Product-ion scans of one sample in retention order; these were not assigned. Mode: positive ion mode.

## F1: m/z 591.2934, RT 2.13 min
| m/z | rel. int. |
|---|---|
| 98.059 | 10 |
| 110.070 | 62 |
| 129.098 | 17 |
| 138.125 | 13 |
| 157.095 | 26 |
| 178.134 | 23 |
| 185.089 | 60 |
| 187.111 | 28 |
| 217.113 | 22 |
| 223.154 | 100 |
| 227.093 | 10 |
| 235.088 | 89 |
| 240.139 | 11 |
| 245.081 | 15 |
| 251.144 | 37 |
| 257.156 | 11 |
| 296.115 | 14 |
| 332.141 | 81 |
| 344.174 | 19 |
| 351.167 | 10 |
| 361.199 | 54 |
| 362.203 | 14 |
| 367.211 | 11 |
| 376.182 | 16 |
| 379.209 | 17 |
| 424.713 | 28 |
| 431.208 | 10 |
| 460.244 | 14 |
| 468.236 | 12 |
| 484.204 | 10 |
| 507.290 | 14 |
| 517.766 | 13 |
| 582.272 | 13 |
| 582.785 | 15 |
| 583.269 | 19 |
| 591.289 | 28 |

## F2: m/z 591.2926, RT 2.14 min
| m/z | rel. int. |
|---|---|
| 110.070 | 21 |
| 129.099 | 12 |
| 138.067 | 10 |
| 148.066 | 9 |
| 157.099 | 33 |
| 178.135 | 20 |
| 185.092 | 29 |
| 187.099 | 9 |
| 199.103 | 9 |
| 217.083 | 10 |
| 223.153 | 80 |
| 224.157 | 22 |
| 227.104 | 17 |
| 235.090 | 32 |
| 240.130 | 12 |
| 251.150 | 43 |
| 257.160 | 9 |
| 314.136 | 13 |
| 332.143 | 100 |
| 333.142 | 9 |
| 344.178 | 10 |
| 361.196 | 31 |
| 362.197 | 17 |
| 366.160 | 11 |
| 376.189 | 11 |
| 379.207 | 14 |
| 412.218 | 8 |
| 424.719 | 28 |
| 425.722 | 10 |
| 474.753 | 9 |
| 501.238 | 20 |
| 517.763 | 9 |
| 518.265 | 10 |
| 572.301 | 10 |
| 582.272 | 11 |
| 591.293 | 47 |

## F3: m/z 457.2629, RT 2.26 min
| m/z | rel. int. |
|---|---|
| 70.067 | 3 |
| 99.086 | 3 |
| 102.055 | 4 |
| 129.077 | 3 |
| 129.104 | 3 |
| 148.056 | 3 |
| 157.102 | 4 |
| 166.057 | 3 |
| 167.079 | 6 |
| 169.094 | 3 |
| 182.083 | 2 |
| 185.099 | 3 |
| 185.134 | 4 |
| 185.161 | 5 |
| 187.146 | 6 |
| 188.072 | 2 |
| 197.122 | 2 |
| 199.101 | 4 |
| 201.086 | 4 |
| 203.103 | 11 |
| 211.142 | 3 |
| 215.100 | 2 |
| 215.141 | 13 |
| 217.116 | 3 |
| 220.110 | 3 |
| 227.093 | 3 |
| 229.150 | 4 |
| 233.058 | 3 |
| 245.113 | 100 |
| 246.111 | 11 |
| 284.132 | 3 |
| 330.677 | 3 |
| 337.174 | 3 |
| 356.164 | 3 |
| 359.100 | 2 |
| 397.203 | 4 |

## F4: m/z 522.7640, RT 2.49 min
| m/z | rel. int. |
|---|---|
| 84.079 | 16 |
| 86.095 | 21 |
| 129.100 | 47 |
| 130.049 | 14 |
| 131.116 | 31 |
| 148.057 | 20 |
| 157.096 | 44 |
| 185.092 | 40 |
| 187.103 | 15 |
| 195.110 | 14 |
| 199.072 | 11 |
| 217.082 | 20 |
| 225.122 | 12 |
| 235.091 | 53 |
| 239.148 | 35 |
| 240.132 | 43 |
| 242.149 | 28 |
| 244.125 | 11 |
| 245.074 | 35 |
| 314.134 | 13 |
| 332.143 | 100 |
| 333.146 | 22 |
| 344.142 | 15 |
| 355.161 | 20 |
| 356.152 | 11 |
| 356.185 | 26 |
| 369.174 | 14 |
| 373.173 | 23 |
| 386.207 | 15 |
| 391.716 | 13 |
| 444.245 | 29 |
| 472.241 | 45 |
| 483.221 | 17 |
| 484.205 | 24 |
| 499.284 | 17 |
| 501.235 | 14 |

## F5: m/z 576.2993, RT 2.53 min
| m/z | rel. int. |
|---|---|
| 110.070 | 12 |
| 120.076 | 9 |
| 155.092 | 9 |
| 183.146 | 6 |
| 195.111 | 7 |
| 199.105 | 6 |
| 207.125 | 8 |
| 217.117 | 79 |
| 218.120 | 12 |
| 226.117 | 12 |
| 235.117 | 44 |
| 245.127 | 19 |
| 248.114 | 5 |
| 249.096 | 6 |
| 259.135 | 12 |
| 266.125 | 45 |
| 267.130 | 8 |
| 314.170 | 100 |
| 315.166 | 27 |
| 331.159 | 21 |
| 339.199 | 11 |
| 345.166 | 5 |
| 358.163 | 6 |
| 363.175 | 45 |
| 364.179 | 7 |
| 391.172 | 12 |
| 405.722 | 9 |
| 419.719 | 12 |
| 420.222 | 7 |
| 428.213 | 29 |
| 429.217 | 5 |
| 500.236 | 12 |
| 501.227 | 6 |
| 573.310 | 13 |
| 574.319 | 8 |
| 576.300 | 6 |

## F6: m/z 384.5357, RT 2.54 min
| m/z | rel. int. |
|---|---|
| 84.043 | 8 |
| 101.070 | 7 |
| 110.070 | 100 |
| 111.074 | 5 |
| 155.091 | 47 |
| 156.093 | 9 |
| 166.061 | 9 |
| 182.079 | 5 |
| 183.149 | 13 |
| 199.106 | 7 |
| 202.108 | 9 |
| 207.121 | 28 |
| 208.109 | 13 |
| 209.091 | 9 |
| 217.117 | 26 |
| 219.101 | 9 |
| 221.100 | 9 |
| 228.108 | 6 |
| 235.117 | 31 |
| 236.123 | 5 |
| 237.124 | 14 |
| 248.111 | 11 |
| 249.098 | 31 |
| 252.142 | 6 |
| 259.135 | 20 |
| 266.123 | 81 |
| 267.127 | 9 |
| 296.157 | 8 |
| 300.143 | 6 |
| 314.171 | 4 |
| 315.149 | 14 |
| 328.138 | 6 |
| 345.168 | 12 |
| 346.150 | 7 |
| 363.175 | 31 |
| 364.177 | 6 |

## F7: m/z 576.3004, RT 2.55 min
| m/z | rel. int. |
|---|---|
| 110.070 | 14 |
| 120.081 | 5 |
| 155.092 | 14 |
| 183.147 | 5 |
| 195.110 | 7 |
| 199.105 | 6 |
| 207.121 | 6 |
| 209.090 | 4 |
| 217.117 | 71 |
| 218.123 | 9 |
| 226.117 | 4 |
| 235.118 | 32 |
| 236.119 | 4 |
| 237.127 | 4 |
| 245.127 | 4 |
| 249.096 | 10 |
| 259.134 | 10 |
| 266.124 | 37 |
| 294.116 | 4 |
| 314.168 | 100 |
| 315.167 | 18 |
| 331.161 | 9 |
| 339.201 | 5 |
| 363.176 | 41 |
| 364.180 | 8 |
| 391.174 | 8 |
| 405.718 | 5 |
| 419.720 | 11 |
| 420.220 | 5 |
| 428.214 | 16 |
| 429.218 | 4 |
| 476.257 | 5 |
| 500.238 | 16 |
| 501.236 | 5 |
| 573.316 | 11 |
| 576.292 | 6 |

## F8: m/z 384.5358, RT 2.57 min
| m/z | rel. int. |
|---|---|
| 84.041 | 7 |
| 101.070 | 16 |
| 110.070 | 100 |
| 111.073 | 10 |
| 155.091 | 52 |
| 156.094 | 7 |
| 166.059 | 9 |
| 181.096 | 9 |
| 183.149 | 11 |
| 191.082 | 5 |
| 199.106 | 7 |
| 207.124 | 19 |
| 208.107 | 9 |
| 209.092 | 6 |
| 211.142 | 6 |
| 217.117 | 26 |
| 219.105 | 7 |
| 221.102 | 7 |
| 235.117 | 40 |
| 237.124 | 17 |
| 248.113 | 10 |
| 249.096 | 28 |
| 252.141 | 9 |
| 259.134 | 33 |
| 266.124 | 72 |
| 267.125 | 7 |
| 276.109 | 6 |
| 296.160 | 8 |
| 300.143 | 9 |
| 301.152 | 6 |
| 315.153 | 11 |
| 328.141 | 6 |
| 335.182 | 5 |
| 345.165 | 13 |
| 363.175 | 30 |
| 364.180 | 6 |

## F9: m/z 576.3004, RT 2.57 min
| m/z | rel. int. |
|---|---|
| 110.069 | 14 |
| 155.091 | 12 |
| 166.060 | 4 |
| 183.149 | 8 |
| 195.111 | 8 |
| 207.121 | 4 |
| 217.117 | 69 |
| 218.121 | 11 |
| 226.116 | 7 |
| 235.118 | 30 |
| 236.119 | 5 |
| 237.121 | 4 |
| 245.129 | 5 |
| 249.099 | 10 |
| 252.141 | 5 |
| 259.134 | 12 |
| 266.124 | 34 |
| 294.119 | 5 |
| 301.153 | 4 |
| 314.169 | 100 |
| 315.165 | 21 |
| 331.157 | 5 |
| 345.165 | 4 |
| 363.176 | 30 |
| 363.677 | 4 |
| 364.178 | 8 |
| 391.175 | 6 |
| 405.721 | 8 |
| 419.717 | 10 |
| 420.219 | 4 |
| 428.210 | 14 |
| 429.214 | 5 |
| 500.236 | 15 |
| 545.315 | 6 |
| 573.309 | 12 |
| 576.296 | 5 |

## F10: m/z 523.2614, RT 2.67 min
| m/z | rel. int. |
|---|---|
| 86.095 | 11 |
| 110.071 | 6 |
| 120.081 | 4 |
| 129.099 | 7 |
| 130.048 | 8 |
| 132.077 | 5 |
| 136.073 | 3 |
| 148.061 | 4 |
| 167.115 | 4 |
| 168.112 | 4 |
| 171.075 | 4 |
| 183.150 | 19 |
| 184.154 | 4 |
| 195.111 | 5 |
| 197.126 | 7 |
| 199.072 | 3 |
| 199.107 | 6 |
| 201.125 | 6 |
| 211.144 | 10 |
| 217.118 | 100 |
| 218.122 | 10 |
| 223.154 | 3 |
| 226.079 | 4 |
| 226.105 | 3 |
| 226.122 | 4 |
| 244.130 | 7 |
| 254.117 | 4 |
| 263.126 | 4 |
| 314.169 | 96 |
| 315.168 | 18 |
| 332.151 | 4 |
| 337.147 | 4 |
| 360.200 | 4 |
| 407.148 | 3 |
| 454.215 | 3 |
| 474.219 | 3 |

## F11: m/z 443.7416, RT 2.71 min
| m/z | rel. int. |
|---|---|
| 110.069 | 15 |
| 126.054 | 5 |
| 129.105 | 7 |
| 138.066 | 6 |
| 165.080 | 6 |
| 166.061 | 16 |
| 167.122 | 7 |
| 173.125 | 6 |
| 183.152 | 6 |
| 197.132 | 8 |
| 199.109 | 9 |
| 201.123 | 26 |
| 207.130 | 11 |
| 208.104 | 8 |
| 213.085 | 6 |
| 217.117 | 79 |
| 218.118 | 6 |
| 219.123 | 5 |
| 226.124 | 5 |
| 235.119 | 100 |
| 236.121 | 9 |
| 244.165 | 11 |
| 252.145 | 6 |
| 266.126 | 15 |
| 276.111 | 11 |
| 292.192 | 5 |
| 294.122 | 12 |
| 296.164 | 8 |
| 314.168 | 21 |
| 315.180 | 8 |
| 322.172 | 8 |
| 339.207 | 7 |
| 345.166 | 6 |
| 363.179 | 32 |
| 364.181 | 10 |
| 391.183 | 13 |

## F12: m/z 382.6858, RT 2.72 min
| m/z | rel. int. |
|---|---|
| 110.070 | 98 |
| 111.072 | 9 |
| 127.085 | 18 |
| 129.101 | 9 |
| 147.116 | 8 |
| 155.091 | 65 |
| 166.058 | 12 |
| 181.095 | 8 |
| 183.145 | 18 |
| 199.109 | 10 |
| 202.112 | 9 |
| 207.093 | 6 |
| 207.123 | 22 |
| 208.106 | 12 |
| 209.092 | 9 |
| 211.144 | 11 |
| 217.117 | 27 |
| 219.107 | 9 |
| 221.099 | 10 |
| 235.118 | 50 |
| 236.117 | 9 |
| 237.128 | 8 |
| 244.161 | 11 |
| 249.098 | 32 |
| 259.134 | 33 |
| 266.123 | 100 |
| 267.128 | 11 |
| 276.104 | 7 |
| 296.161 | 11 |
| 300.144 | 13 |
| 315.155 | 18 |
| 318.158 | 8 |
| 328.138 | 23 |
| 345.168 | 17 |
| 363.180 | 51 |
| 364.183 | 7 |

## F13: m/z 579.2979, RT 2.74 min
| m/z | rel. int. |
|---|---|
| 110.069 | 7 |
| 129.100 | 6 |
| 155.090 | 4 |
| 166.059 | 3 |
| 195.111 | 3 |
| 207.122 | 3 |
| 209.090 | 6 |
| 215.138 | 3 |
| 217.117 | 100 |
| 218.120 | 8 |
| 226.117 | 11 |
| 231.099 | 4 |
| 235.119 | 12 |
| 243.144 | 6 |
| 244.126 | 3 |
| 259.135 | 3 |
| 266.122 | 10 |
| 294.120 | 3 |
| 314.170 | 29 |
| 315.151 | 7 |
| 315.176 | 6 |
| 337.144 | 5 |
| 345.167 | 3 |
| 354.180 | 7 |
| 363.178 | 8 |
| 364.177 | 6 |
| 372.179 | 3 |
| 429.224 | 3 |
| 448.226 | 3 |
| 452.175 | 5 |
| 456.744 | 5 |
| 469.201 | 10 |
| 500.242 | 5 |
| 505.263 | 3 |
| 576.295 | 4 |
| 579.297 | 3 |

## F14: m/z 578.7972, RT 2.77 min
| m/z | rel. int. |
|---|---|
| 84.043 | 3 |
| 110.070 | 9 |
| 116.070 | 5 |
| 129.102 | 6 |
| 155.092 | 7 |
| 167.079 | 4 |
| 199.107 | 4 |
| 203.101 | 3 |
| 209.092 | 7 |
| 217.117 | 100 |
| 218.121 | 7 |
| 219.126 | 4 |
| 226.116 | 8 |
| 231.096 | 5 |
| 235.119 | 15 |
| 237.121 | 3 |
| 243.142 | 5 |
| 244.128 | 5 |
| 249.098 | 4 |
| 259.133 | 6 |
| 266.123 | 11 |
| 314.169 | 29 |
| 315.170 | 6 |
| 337.152 | 7 |
| 354.176 | 11 |
| 363.178 | 12 |
| 364.178 | 3 |
| 428.208 | 4 |
| 429.208 | 3 |
| 457.235 | 3 |
| 462.720 | 3 |
| 469.206 | 10 |
| 520.274 | 3 |
| 573.301 | 3 |
| 576.286 | 3 |
| 578.793 | 8 |

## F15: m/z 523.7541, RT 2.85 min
| m/z | rel. int. |
|---|---|
| 110.070 | 57 |
| 120.080 | 14 |
| 129.100 | 30 |
| 130.050 | 11 |
| 133.057 | 17 |
| 156.066 | 13 |
| 156.088 | 11 |
| 170.038 | 12 |
| 173.094 | 9 |
| 195.112 | 8 |
| 209.099 | 9 |
| 213.124 | 8 |
| 217.118 | 100 |
| 218.113 | 11 |
| 219.110 | 16 |
| 226.124 | 15 |
| 227.116 | 41 |
| 230.139 | 8 |
| 231.093 | 12 |
| 239.139 | 10 |
| 244.126 | 17 |
| 247.109 | 12 |
| 265.115 | 9 |
| 286.097 | 8 |
| 309.142 | 9 |
| 314.173 | 32 |
| 329.216 | 8 |
| 348.156 | 40 |
| 376.149 | 46 |
| 394.162 | 92 |
| 395.164 | 25 |
| 408.188 | 9 |
| 436.180 | 20 |
| 438.199 | 8 |
| 456.207 | 12 |
| 490.293 | 12 |

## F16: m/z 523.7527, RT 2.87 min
| m/z | rel. int. |
|---|---|
| 102.055 | 8 |
| 110.070 | 43 |
| 129.102 | 39 |
| 133.060 | 10 |
| 181.103 | 7 |
| 181.128 | 8 |
| 183.146 | 6 |
| 198.086 | 8 |
| 199.108 | 16 |
| 201.123 | 25 |
| 209.102 | 11 |
| 217.118 | 100 |
| 218.116 | 6 |
| 226.118 | 8 |
| 227.114 | 45 |
| 229.116 | 34 |
| 231.095 | 9 |
| 242.187 | 6 |
| 243.131 | 6 |
| 244.094 | 14 |
| 244.133 | 12 |
| 245.112 | 82 |
| 246.116 | 14 |
| 259.091 | 8 |
| 314.165 | 18 |
| 345.177 | 6 |
| 348.150 | 19 |
| 355.192 | 6 |
| 359.117 | 8 |
| 376.142 | 10 |
| 394.160 | 50 |
| 408.187 | 8 |
| 436.178 | 14 |
| 443.211 | 12 |
| 474.224 | 7 |
| 521.271 | 7 |

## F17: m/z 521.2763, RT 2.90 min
| m/z | rel. int. |
|---|---|
| 86.094 | 8 |
| 110.069 | 9 |
| 129.065 | 7 |
| 129.100 | 37 |
| 130.050 | 6 |
| 133.060 | 14 |
| 171.110 | 6 |
| 182.040 | 6 |
| 197.127 | 9 |
| 199.108 | 14 |
| 201.122 | 25 |
| 203.100 | 7 |
| 213.084 | 6 |
| 216.096 | 6 |
| 217.117 | 100 |
| 218.117 | 8 |
| 226.084 | 7 |
| 226.115 | 9 |
| 226.153 | 6 |
| 227.110 | 6 |
| 229.117 | 38 |
| 231.096 | 11 |
| 241.079 | 6 |
| 244.092 | 15 |
| 244.128 | 19 |
| 245.112 | 77 |
| 246.116 | 13 |
| 259.090 | 17 |
| 295.093 | 6 |
| 327.162 | 6 |
| 327.196 | 6 |
| 358.160 | 8 |
| 359.122 | 10 |
| 443.213 | 10 |
| 456.216 | 6 |
| 474.222 | 7 |

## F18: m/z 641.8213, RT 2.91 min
| m/z | rel. int. |
|---|---|
| 126.055 | 5 |
| 166.058 | 7 |
| 183.147 | 5 |
| 195.110 | 6 |
| 217.116 | 61 |
| 218.122 | 5 |
| 235.118 | 20 |
| 241.116 | 7 |
| 244.126 | 6 |
| 252.076 | 4 |
| 266.126 | 10 |
| 269.105 | 29 |
| 270.108 | 9 |
| 294.119 | 4 |
| 295.090 | 4 |
| 302.145 | 4 |
| 314.169 | 100 |
| 315.172 | 16 |
| 324.653 | 5 |
| 339.203 | 4 |
| 363.175 | 18 |
| 364.184 | 4 |
| 380.169 | 17 |
| 380.675 | 6 |
| 397.163 | 20 |
| 398.168 | 8 |
| 428.698 | 5 |
| 485.238 | 8 |
| 485.736 | 5 |
| 486.242 | 4 |
| 491.234 | 4 |
| 533.763 | 4 |
| 534.266 | 5 |
| 573.312 | 10 |
| 631.270 | 10 |
| 641.827 | 8 |

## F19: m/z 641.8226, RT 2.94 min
| m/z | rel. int. |
|---|---|
| 101.070 | 5 |
| 126.057 | 4 |
| 166.063 | 5 |
| 195.110 | 7 |
| 212.103 | 4 |
| 215.134 | 5 |
| 217.117 | 57 |
| 235.118 | 22 |
| 236.118 | 4 |
| 244.130 | 10 |
| 252.076 | 6 |
| 266.125 | 13 |
| 269.105 | 35 |
| 302.140 | 9 |
| 314.169 | 100 |
| 315.173 | 21 |
| 324.659 | 10 |
| 327.160 | 5 |
| 362.124 | 4 |
| 363.179 | 14 |
| 364.182 | 4 |
| 380.166 | 19 |
| 380.669 | 10 |
| 381.170 | 9 |
| 391.169 | 9 |
| 397.166 | 30 |
| 398.173 | 7 |
| 428.695 | 4 |
| 429.208 | 6 |
| 474.211 | 6 |
| 485.238 | 7 |
| 534.256 | 4 |
| 545.320 | 4 |
| 573.319 | 6 |
| 631.279 | 7 |
| 641.813 | 5 |

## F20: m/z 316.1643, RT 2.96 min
| m/z | rel. int. |
|---|---|
| 104.051 | 3 |
| 112.086 | 16 |
| 125.071 | 2 |
| 140.081 | 4 |
| 141.102 | 6 |
| 153.066 | 4 |
| 157.107 | 6 |
| 175.120 | 3 |
| 183.122 | 25 |
| 184.126 | 3 |
| 185.091 | 4 |
| 195.076 | 14 |
| 200.150 | 31 |
| 201.152 | 4 |
| 209.102 | 3 |
| 212.100 | 4 |
| 213.087 | 24 |
| 214.090 | 4 |
| 227.113 | 11 |
| 229.152 | 3 |
| 255.107 | 14 |
| 272.133 | 100 |
| 273.136 | 13 |
| 297.165 | 2 |
| 298.149 | 4 |

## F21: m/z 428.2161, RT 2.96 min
| m/z | rel. int. |
|---|---|
| 101.072 | 14 |
| 110.070 | 82 |
| 148.084 | 11 |
| 155.088 | 25 |
| 166.058 | 37 |
| 181.094 | 17 |
| 183.150 | 25 |
| 196.090 | 12 |
| 207.124 | 21 |
| 208.105 | 12 |
| 209.093 | 13 |
| 211.143 | 17 |
| 217.119 | 52 |
| 235.116 | 43 |
| 241.110 | 16 |
| 252.077 | 16 |
| 252.146 | 11 |
| 259.140 | 11 |
| 266.125 | 46 |
| 269.105 | 100 |
| 270.107 | 12 |
| 276.114 | 10 |
| 284.123 | 10 |
| 294.121 | 14 |
| 302.145 | 25 |
| 316.147 | 13 |
| 324.656 | 21 |
| 345.171 | 10 |
| 363.174 | 28 |
| 366.174 | 10 |
| 380.169 | 47 |
| 380.671 | 20 |
| 381.175 | 10 |
| 391.176 | 15 |
| 397.162 | 47 |
| 398.168 | 15 |

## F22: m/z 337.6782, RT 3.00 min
| m/z | rel. int. |
|---|---|
| 84.042 | 6 |
| 101.072 | 2 |
| 107.048 | 2 |
| 115.084 | 4 |
| 129.101 | 3 |
| 130.049 | 48 |
| 136.075 | 34 |
| 137.078 | 2 |
| 141.102 | 3 |
| 143.117 | 51 |
| 144.120 | 6 |
| 147.075 | 53 |
| 148.075 | 4 |
| 171.112 | 7 |
| 227.101 | 31 |
| 228.104 | 5 |
| 233.126 | 53 |
| 234.129 | 6 |
| 244.090 | 3 |
| 244.127 | 100 |
| 245.130 | 11 |
| 261.118 | 11 |
| 262.126 | 3 |
| 268.160 | 2 |

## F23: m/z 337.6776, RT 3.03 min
| m/z | rel. int. |
|---|---|
| 84.042 | 2 |
| 101.070 | 3 |
| 107.050 | 3 |
| 115.085 | 3 |
| 119.048 | 3 |
| 130.049 | 48 |
| 131.051 | 3 |
| 136.074 | 43 |
| 137.077 | 4 |
| 143.117 | 59 |
| 144.121 | 5 |
| 147.076 | 72 |
| 148.081 | 4 |
| 155.082 | 2 |
| 166.095 | 3 |
| 169.134 | 3 |
| 171.114 | 9 |
| 198.121 | 3 |
| 227.102 | 35 |
| 228.103 | 4 |
| 233.128 | 59 |
| 234.129 | 11 |
| 244.129 | 100 |
| 245.134 | 12 |
| 261.122 | 13 |
| 262.125 | 3 |

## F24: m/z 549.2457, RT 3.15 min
| m/z | rel. int. |
|---|---|
| 84.043 | 12 |
| 101.069 | 13 |
| 129.065 | 10 |
| 130.049 | 7 |
| 147.077 | 9 |
| 159.091 | 7 |
| 167.081 | 8 |
| 181.058 | 7 |
| 181.094 | 8 |
| 183.146 | 14 |
| 195.075 | 17 |
| 209.055 | 9 |
| 209.091 | 9 |
| 211.141 | 9 |
| 213.086 | 18 |
| 223.072 | 6 |
| 226.079 | 18 |
| 228.132 | 7 |
| 229.153 | 100 |
| 230.157 | 13 |
| 240.095 | 17 |
| 241.081 | 34 |
| 243.108 | 15 |
| 244.092 | 20 |
| 244.128 | 31 |
| 258.107 | 22 |
| 337.117 | 10 |
| 351.130 | 10 |
| 354.141 | 9 |
| 355.124 | 9 |
| 369.141 | 23 |
| 372.154 | 8 |
| 466.160 | 10 |
| 483.184 | 14 |
| 500.206 | 7 |
| 501.193 | 7 |

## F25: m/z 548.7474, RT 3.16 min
| m/z | rel. int. |
|---|---|
| 84.043 | 11 |
| 101.070 | 17 |
| 129.065 | 10 |
| 159.092 | 9 |
| 167.080 | 11 |
| 170.058 | 6 |
| 181.060 | 9 |
| 181.096 | 9 |
| 183.148 | 13 |
| 195.075 | 16 |
| 198.087 | 11 |
| 213.085 | 17 |
| 225.095 | 6 |
| 226.079 | 18 |
| 227.072 | 6 |
| 229.153 | 100 |
| 230.157 | 15 |
| 240.097 | 20 |
| 241.081 | 29 |
| 243.108 | 14 |
| 244.092 | 7 |
| 244.126 | 9 |
| 258.108 | 17 |
| 337.112 | 12 |
| 351.128 | 7 |
| 354.139 | 6 |
| 355.128 | 8 |
| 368.154 | 6 |
| 369.140 | 32 |
| 372.154 | 7 |
| 373.141 | 6 |
| 438.162 | 7 |
| 448.145 | 7 |
| 466.154 | 8 |
| 483.184 | 17 |
| 500.209 | 10 |

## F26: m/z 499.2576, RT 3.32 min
| m/z | rel. int. |
|---|---|
| 110.070 | 26 |
| 111.071 | 3 |
| 126.051 | 4 |
| 155.089 | 17 |
| 156.075 | 4 |
| 169.133 | 4 |
| 181.095 | 16 |
| 191.080 | 25 |
| 192.081 | 4 |
| 195.113 | 5 |
| 199.108 | 8 |
| 208.108 | 3 |
| 209.091 | 14 |
| 217.117 | 100 |
| 218.120 | 15 |
| 249.100 | 4 |
| 266.124 | 19 |
| 272.137 | 5 |
| 296.159 | 7 |
| 300.140 | 6 |
| 302.162 | 7 |
| 314.169 | 48 |
| 315.172 | 10 |
| 318.154 | 13 |
| 328.678 | 6 |
| 339.201 | 3 |
| 346.150 | 62 |
| 347.151 | 14 |
| 363.177 | 54 |
| 364.177 | 12 |
| 446.213 | 31 |
| 447.214 | 9 |
| 474.209 | 95 |
| 475.213 | 27 |
| 476.210 | 4 |
| 476.261 | 4 |

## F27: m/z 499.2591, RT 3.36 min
| m/z | rel. int. |
|---|---|
| 84.082 | 5 |
| 110.070 | 17 |
| 116.068 | 5 |
| 120.078 | 5 |
| 129.101 | 14 |
| 155.092 | 11 |
| 181.097 | 10 |
| 183.147 | 6 |
| 191.083 | 14 |
| 195.109 | 5 |
| 199.108 | 8 |
| 201.119 | 6 |
| 209.089 | 6 |
| 217.117 | 68 |
| 222.123 | 7 |
| 226.114 | 5 |
| 240.127 | 6 |
| 249.097 | 5 |
| 266.118 | 10 |
| 272.134 | 7 |
| 296.159 | 8 |
| 300.143 | 6 |
| 314.169 | 39 |
| 315.169 | 6 |
| 318.157 | 13 |
| 345.163 | 5 |
| 346.151 | 58 |
| 347.153 | 12 |
| 363.175 | 44 |
| 364.184 | 8 |
| 369.197 | 5 |
| 387.201 | 13 |
| 446.213 | 29 |
| 474.209 | 100 |
| 475.207 | 24 |
| 476.215 | 5 |

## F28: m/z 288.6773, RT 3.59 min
| m/z | rel. int. |
|---|---|
| 83.060 | 3 |
| 93.044 | 4 |
| 95.059 | 6 |
| 110.070 | 100 |
| 111.072 | 9 |
| 116.068 | 21 |
| 138.062 | 3 |
| 155.090 | 2 |
| 178.132 | 69 |
| 179.135 | 8 |
| 181.108 | 3 |
| 183.150 | 3 |
| 206.127 | 8 |
| 223.154 | 57 |
| 224.156 | 6 |
| 233.138 | 3 |
| 234.122 | 3 |
| 251.150 | 20 |
| 252.151 | 4 |

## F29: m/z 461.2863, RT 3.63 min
| m/z | rel. int. |
|---|---|
| 86.097 | 5 |
| 101.071 | 6 |
| 110.071 | 24 |
| 112.076 | 3 |
| 120.080 | 5 |
| 126.054 | 5 |
| 130.047 | 3 |
| 155.081 | 5 |
| 157.096 | 33 |
| 159.096 | 5 |
| 160.087 | 3 |
| 169.132 | 8 |
| 178.132 | 16 |
| 183.150 | 13 |
| 195.109 | 5 |
| 197.127 | 6 |
| 205.103 | 15 |
| 211.144 | 7 |
| 213.121 | 4 |
| 215.142 | 3 |
| 217.137 | 3 |
| 223.155 | 28 |
| 224.157 | 9 |
| 226.117 | 4 |
| 229.153 | 100 |
| 230.154 | 18 |
| 231.155 | 4 |
| 245.129 | 4 |
| 251.149 | 20 |
| 263.138 | 54 |
| 264.143 | 9 |
| 284.131 | 5 |
| 348.189 | 4 |
| 349.190 | 4 |
| 360.189 | 31 |
| 361.192 | 13 |

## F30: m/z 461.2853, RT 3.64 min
| m/z | rel. int. |
|---|---|
| 93.044 | 6 |
| 101.071 | 6 |
| 104.053 | 7 |
| 110.070 | 53 |
| 120.078 | 8 |
| 126.053 | 5 |
| 127.080 | 6 |
| 157.095 | 39 |
| 169.132 | 19 |
| 178.131 | 25 |
| 183.147 | 22 |
| 186.120 | 6 |
| 189.106 | 6 |
| 197.126 | 14 |
| 198.126 | 6 |
| 205.097 | 17 |
| 206.122 | 9 |
| 211.140 | 7 |
| 217.136 | 7 |
| 219.134 | 5 |
| 223.153 | 73 |
| 224.159 | 6 |
| 229.152 | 69 |
| 230.157 | 10 |
| 231.168 | 5 |
| 245.122 | 8 |
| 251.146 | 55 |
| 252.152 | 8 |
| 263.136 | 100 |
| 264.137 | 19 |
| 265.147 | 6 |
| 316.185 | 7 |
| 331.191 | 5 |
| 348.185 | 10 |
| 360.189 | 62 |
| 361.196 | 21 |

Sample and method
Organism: Staphylococcus aureus
Instrument: impact
Method: positive polarity, MS2
Medium: RPMI + 10% LB
Time: 3.00 h
Strain: D712
Study: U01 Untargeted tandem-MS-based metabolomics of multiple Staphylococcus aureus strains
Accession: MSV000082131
